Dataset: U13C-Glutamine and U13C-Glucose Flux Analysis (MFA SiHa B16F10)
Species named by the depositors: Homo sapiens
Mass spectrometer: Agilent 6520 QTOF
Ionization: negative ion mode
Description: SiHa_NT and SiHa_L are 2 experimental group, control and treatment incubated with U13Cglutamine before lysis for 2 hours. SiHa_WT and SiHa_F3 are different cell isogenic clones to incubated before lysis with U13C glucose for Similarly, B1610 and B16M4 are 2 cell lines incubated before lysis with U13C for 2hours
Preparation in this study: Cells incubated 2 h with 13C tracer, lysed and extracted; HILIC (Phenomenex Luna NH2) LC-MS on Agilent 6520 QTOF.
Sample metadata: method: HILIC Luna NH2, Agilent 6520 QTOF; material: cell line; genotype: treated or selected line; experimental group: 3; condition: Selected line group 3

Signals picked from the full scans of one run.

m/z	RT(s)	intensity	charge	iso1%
287.912	1782	1.1e3	-	-
289.057	1783	2.4e3	-	-
264.005	1783	1.3e3	-	-
358.880	1783	1.0e3	-	-
294.890	1784	1.5e3	-	-
494.958	1784	1.1e3	-	-
141.016	1784	1.1e3	-	-
742.544	1788	1.1e3	-	-
257.926	1789	1.4e3	-	-
535.808	1789	1.2e3	-	-
259.921	1789	1.1e3	-	-
284.267	1789	1.0e3	-	-
214.912	1790	1.6e3	-	-
157.122	1790	1.6e3	-	-
996.497	1791	2.4e3	-	-
150.937	1793	1.1e3	-	-
212.078	1793	1.1e3	-	-
818.587	1795	1.4e3	-	-
291.100	1795	1.1e3	-	-
700.516	1795	1.1e3	-	-
918.520	1796	3.8e3	-	-
983.001	1796	1.9e3	-	-
194.903	1796	1.8e3	-	-
235.181	1797	1.7e3	-	-
176.929	1798	1.2e3	-	-
793.308	1799	3.6e3	1	69
997.499	1799	1.5e3	-	-
267.146	1800	1.5e3	-	-
334.145	1800	1.1e3	-	-
361.188	1800	1.1e3	-	-
920.523	1800	1.0e3	-	-
294.888	1801	1.5e3	-	-
406.160	1804	1.9e3	-	-
409.239	1804	1.2e3	-	-
821.587	1804	1.2e3	-	-
919.523	1807	1.9e3	-	-
830.287	1808	1.8e3	-	-
831.285	1808	1.7e3	-	-
439.109	1809	1.3e3	1	30
257.924	1809	1.2e3	-	-
196.906	1809	1.1e3	-	-
233.046	1810	1.8e3	-	-
795.308	1810	1.4e3	-	-
318.149	1810	1.1e3	-	-
771.573	1811	2.2e3	-	-
176.984	1811	1.1e3	-	-
312.904	1812	1.2e3	-	-
120.035	1812	1.1e3	-	-
291.100	1813	1.1e3	-	-
157.123	1815	1.5e3	-	-
829.284	1816	2.5e3	-	-
327.023	1816	1.1e3	-	-
171.138	1817	1.1e3	-	-
235.178	1818	1.4e3	-	-
770.569	1819	3.7e3	-	-
871.653	1821	1.1e3	-	-
194.933	1822	2.6e3	-	-
870.621	1822	1.6e3	-	-
367.243	1822	1.6e3	-	-
209.068	1822	1.1e3	-	-
327.022	1824	1.3e3	-	-
440.873	1829	1.1e3	1	34
194.932	1831	2.1e3	-	-
267.143	1831	1.0e3	-	-
844.606	1832	2.8e3	1	54
259.923	1832	1.2e3	-	-
753.562	1833	1.6e3	-	-
194.937	1835	2.5e3	-	-
173.076	1835	1.1e3	-	-
600.233	1835	1.0e3	-	-
249.030	1841	2.3e3	-	-
465.157	1841	1.4e3	-	-
291.099	1841	1.1e3	-	-
194.932	1842	2.4e3	-	-
409.237	1842	1.2e3	-	-
254.906	1842	1.1e3	-	-
318.145	1842	1.1e3	-	-
635.207	1843	1.2e3	-	-
326.031	1844	3.3e3	-	-
146.028	1844	2.0e3	-	-
335.034	1844	1.6e3	-	-
270.884	1844	1.5e3	-	-
871.660	1844	1.1e3	-	-
310.901	1845	2.3e3	-	-
276.094	1845	1.0e3	-	-
195.036	1845	1.0e3	-	-
873.658	1846	1.1e3	-	-
294.890	1846	1.0e3	-	-
173.074	1846	1.0e3	-	-
275.106	1853	2.2e3	-	-
272.101	1853	1.2e3	-	-
289.059	1854	2.9e3	-	-
874.634	1854	1.4e3	-	-
233.924	1855	2.1e3	-	-
786.599	1855	1.1e3	-	-
463.321	1855	1.1e3	-	-
519.109	1856	1.3e3	1	34
822.585	1857	1.6e3	-	-
195.033	1858	1.1e3	-	-
234.922	1861	2.1e3	-	-
194.937	1862	2.5e3	-	-
850.611	1863	2.3e3	-	-
473.844	1863	1.1e3	-	-
334.146	1863	1.1e3	-	-
1041.043	1865	2.5e3	-	-
968.001	1865	1.7e3	-	-
261.057	1865	1.6e3	-	-
1176.239	1865	1.0e3	-	-
233.046	1866	1.8e3	-	-
772.579	1866	1.3e3	-	-
214.912	1866	1.3e3	-	-
753.559	1866	1.2e3	-	-
327.028	1866	1.0e3	-	-
463.326	1868	1.1e3	-	-
264.007	1869	1.2e3	-	-
476.840	1870	1.5e3	1	36
173.076	1870	1.1e3	-	-
883.590	1871	1.1e3	-	-
414.873	1873	1.6e3	-	-
635.208	1873	1.3e3	-	-
352.859	1875	1.3e3	-	-
157.123	1876	1.6e3	-	-
442.136	1876	1.4e3	-	-
285.049	1877	2.0e3	-	-
186.973	1877	1.9e3	-	-
873.649	1877	1.5e3	-	-
249.028	1878	2.2e3	-	-
701.516	1878	1.2e3	-	-
412.823	1879	1.1e3	-	-
845.619	1879	1.1e3	-	-
291.099	1880	1.1e3	-	-
463.326	1880	1.1e3	-	-
443.130	1881	2.0e3	-	-
367.243	1881	1.8e3	-	-
274.879	1882	1.2e3	-	-
194.936	1883	2.6e3	-	-
293.891	1883	1.1e3	-	-
261.054	1884	1.1e3	-	-
397.864	1885	1.8e3	-	-
874.624	1885	1.8e3	-	-
325.031	1886	2.0e3	-	-
326.031	1888	1.1e3	-	-
475.838	1889	1.5e3	-	-
306.073	1890	1.2e3	-	-
702.532	1890	1.1e3	-	-
334.144	1891	1.1e3	-	-
903.525	1892	1.0e3	-	-
253.018	1893	1.8e3	-	-
754.564	1894	1.2e3	-	-
150.934	1894	1.0e3	-	-
727.530	1896	1.7e3	-	-
270.881	1897	1.9e3	-	-
882.589	1897	1.8e3	-	-
261.056	1897	1.0e3	-	-
285.046	1899	1.7e3	-	-
872.641	1900	2.0e3	-	-
412.826	1901	1.0e3	-	-
875.626	1902	1.1e3	-	-
902.525	1904	2.0e3	-	-
417.070	1905	1.3e3	-	-
272.101	1905	1.0e3	-	-
261.058	1906	1.1e3	-	-
442.136	1909	1.5e3	-	-
635.208	1910	1.5e3	-	-
176.983	1912	1.1e3	-	-
327.022	1913	1.1e3	-	-
291.097	1913	1.0e3	-	-
176.926	1914	1.1e3	-	-
274.880	1915	1.1e3	-	-
465.151	1917	1.5e3	-	-
599.232	1919	1.5e3	-	-
176.930	1919	1.3e3	-	-
235.179	1920	1.5e3	-	-
903.527	1920	1.1e3	-	-
249.029	1921	2.2e3	-	-
270.881	1924	1.7e3	-	-
274.877	1924	1.2e3	-	-
318.887	1925	1.1e3	-	-
771.568	1927	1.0e3	-	-
194.935	1928	2.8e3	-	-
790.558	1930	1.2e3	-	-
326.030	1930	1.2e3	-	-
406.158	1931	1.9e3	-	-
214.912	1932	1.1e3	-	-
436.968	1934	1.3e3	-	-
249.029	1935	2.3e3	-	-
327.023	1938	1.1e3	-	-
253.017	1939	1.8e3	-	-
792.545	1939	1.3e3	-	-
352.856	1940	1.5e3	-	-
306.075	1940	1.4e3	-	-
727.535	1941	1.3e3	-	-
440.873	1941	1.0e3	-	-
138.938	1943	1.1e3	-	-
291.100	1943	1.0e3	-	-
171.138	1949	1.0e3	-	-
465.157	1950	1.5e3	-	-
727.529	1950	1.1e3	-	-
476.840	1952	1.1e3	1	43
326.030	1953	1.1e3	-	-
